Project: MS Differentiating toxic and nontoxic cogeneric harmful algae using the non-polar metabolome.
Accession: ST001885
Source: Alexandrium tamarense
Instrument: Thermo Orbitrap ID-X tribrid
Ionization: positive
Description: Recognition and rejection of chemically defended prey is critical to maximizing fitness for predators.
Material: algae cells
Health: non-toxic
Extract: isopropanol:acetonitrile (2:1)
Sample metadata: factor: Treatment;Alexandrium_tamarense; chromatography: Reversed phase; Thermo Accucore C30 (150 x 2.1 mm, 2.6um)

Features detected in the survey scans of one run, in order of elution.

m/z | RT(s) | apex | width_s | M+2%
1443.421 | 428 | 3.9e5 | 2 | -
1058.817 | 428 | 3.7e6 | 3 | 37
920.770 | 428 | 2.9e6 | 7 | -
1072.833 | 428 | 2.2e6 | 4 | 33
932.734 | 428 | 1.2e6 | 4 | -
908.761 | 428 | 1.1e6 | 4 | -
786.661 | 428 | 1.0e6 | 2 | -
1781.366 | 428 | 8.3e5 | 4 | 84
748.645 | 428 | 5.9e5 | 4 | -
976.739 | 428 | 5.8e5 | 6 | -
1807.382 | 428 | 4.7e5 | 4 | -
928.797 | 428 | 4.3e5 | 5 | -
980.770 | 428 | 4.0e5 | 3 | -
936.766 | 429 | 1.6e6 | 6 | -
1096.852 | 429 | 1.4e6 | 4 | -
948.786 | 429 | 1.1e6 | 4 | -
1786.321 | 429 | 5.3e5 | 2 | -
1032.880 | 429 | 4.8e5 | 5 | -
1831.382 | 429 | 4.1e5 | 3 | -
912.729 | 429 | 3.7e5 | 3 | -
834.719 | 429 | 8.7e5 | 9 | -
1299.032 | 429 | 7.1e5 | 3 | -
1703.319 | 430 | 2.4e6 | 3 | 83
824.677 | 430 | 1.5e6 | 4 | 15
798.661 | 430 | 1.4e6 | 4 | 15
858.719 | 430 | 1.2e6 | 7 | -
173.448 | 430 | 8.7e5 | 3 | -
882.609 | 430 | 6.9e5 | 2 | -
903.727 | 430 | 6.8e5 | 4 | -
933.619 | 430 | 6.6e5 | 3 | -
1808.385 | 430 | 5.4e5 | 6 | -
1679.319 | 430 | 5.1e5 | 3 | -
749.649 | 430 | 4.3e5 | 3 | -
904.797 | 430 | 4.0e5 | 6 | -
1052.828 | 430 | 3.7e5 | 3 | -
891.647 | 431 | 3.7e6 | 4 | -
848.677 | 431 | 3.0e6 | 4 | 20
786.661 | 431 | 2.2e6 | 3 | -
1729.334 | 431 | 1.9e6 | 3 | 63
982.750 | 431 | 1.5e6 | 3 | -
945.610 | 431 | 1.1e6 | 3 | -
1734.289 | 431 | 8.2e5 | 3 | 75
1708.275 | 431 | 8.2e5 | 4 | 85
1018.864 | 431 | 8.2e5 | 4 | -
902.723 | 431 | 7.3e5 | 3 | -
942.776 | 431 | 6.2e5 | 4 | -
782.666 | 431 | 5.6e5 | 2 | -
1756.353 | 431 | 4.7e5 | 3 | -
814.683 | 431 | 4.4e5 | 3 | -
923.774 | 431 | 4.4e5 | 7 | -
1858.399 | 431 | 4.3e5 | 3 | -
929.764 | 431 | 1.8e6 | 5 | -
928.760 | 431 | 1.7e6 | 6 | -
954.776 | 431 | 1.3e6 | 6 | -
1456.106 | 431 | 6.5e5 | 3 | 56
881.606 | 431 | 6.3e5 | 4 | -
882.755 | 431 | 5.8e5 | 3 | -
746.608 | 431 | 5.7e5 | 4 | -
718.635 | 431 | 5.4e5 | 3 | -
933.716 | 431 | 3.9e5 | 6 | -
862.749 | 432 | 2.5e6 | 3 | 15
173.449 | 432 | 6.5e5 | 9 | -
493.408 | 432 | 6.3e5 | 18 | -
984.766 | 432 | 5.9e5 | 4 | -
867.705 | 432 | 5.8e5 | 3 | -
934.719 | 432 | 4.8e5 | 3 | -
838.750 | 432 | 4.1e5 | 6 | -
992.771 | 432 | 1.2e6 | 3 | -
888.765 | 432 | 7.6e5 | 4 | -
959.731 | 432 | 4.1e5 | 4 | -
1230.367 | 432 | 3.9e5 | 3 | 79
1229.346 | 433 | 2.6e6 | 3 | 93
969.694 | 433 | 2.0e6 | 3 | 26
1098.849 | 433 | 1.8e6 | 3 | 34
1034.817 | 433 | 1.6e6 | 4 | 31
1048.833 | 433 | 1.4e6 | 3 | 31
1243.361 | 433 | 6.6e5 | 3 | 83
413.266 | 433 | 5.7e5 | 3 | -
920.682 | 433 | 3.9e5 | 3 | -
1019.710 | 433 | 2.8e6 | 3 | 34
1084.833 | 433 | 2.0e6 | 4 | 43
1043.789 | 433 | 1.1e6 | 3 | -
918.724 | 433 | 3.7e5 | 8 | -
912.765 | 434 | 2.0e6 | 3 | -
926.723 | 434 | 1.4e6 | 5 | -
992.849 | 434 | 4.3e5 | 8 | -
866.723 | 434 | 3.4e6 | 4 | 27
1501.967 | 434 | 2.3e6 | 3 | 51
744.654 | 434 | 1.0e6 | 4 | -
721.578 | 434 | 1.0e6 | 4 | -
772.685 | 434 | 6.0e5 | 4 | -
1689.309 | 435 | 1.1e6 | 2 | -
894.754 | 435 | 9.4e5 | 4 | -
1688.306 | 435 | 5.5e5 | 2 | -
1561.281 | 435 | 5.0e5 | 2 | -
1659.350 | 435 | 4.5e5 | 3 | -
917.722 | 435 | 4.3e5 | 5 | -
901.711 | 436 | 2.1e6 | 4 | 17
1733.366 | 436 | 2.0e6 | 3 | 76
1683.350 | 436 | 1.3e6 | 3 | 84
